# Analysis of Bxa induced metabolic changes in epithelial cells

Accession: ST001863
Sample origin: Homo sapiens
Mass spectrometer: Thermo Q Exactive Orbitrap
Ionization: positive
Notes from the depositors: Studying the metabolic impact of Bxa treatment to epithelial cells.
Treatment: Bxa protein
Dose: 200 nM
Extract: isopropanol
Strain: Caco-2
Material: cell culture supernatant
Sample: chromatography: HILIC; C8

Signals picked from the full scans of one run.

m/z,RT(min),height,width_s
203.081,0.37,2.4e5,15
708.512,0.45,9.2e5,1
157.170,0.45,3.1e5,1
145.170,0.45,3.0e5,4
198.185,0.51,4.3e5,16
250.988,0.67,3.1e5,10
250.988,0.74,3.7e5,4
198.185,0.75,4.3e5,11
250.988,0.86,4.3e5,8
296.046,0.92,4.6e5,7
262.180,0.92,2.8e5,59
486.346,0.92,2.1e5,5
272.970,0.94,3.9e5,8
250.988,0.94,1.8e6,9
355.064,1.05,1.6e6,5
198.185,1.08,4.0e5,10
269.035,1.16,2.6e5,5
265.003,1.16,1.1e7,5
241.004,1.16,2.7e6,5
310.062,1.17,2.2e5,5
198.185,1.21,3.9e5,5
198.185,1.25,4.5e5,11
198.185,1.42,3.8e5,6
369.352,1.45,6.5e5,4
684.203,1.46,3.4e5,3
610.185,1.47,6.5e5,3
708.512,1.47,4.9e5,3
680.481,1.48,2.9e6,3
663.454,1.48,2.9e6,3
536.166,1.48,5.7e5,3
654.332,1.52,7.9e6,5
637.306,1.52,1.6e6,5
72.703,1.52,2.0e5,5
682.364,1.53,3.9e5,6
198.185,1.53,2.7e5,2
391.285,1.53,2.3e5,4
556.276,1.58,2.7e5,4
484.255,1.58,2.7e6,4
506.239,1.58,6.2e5,4
279.159,1.59,2.8e5,4
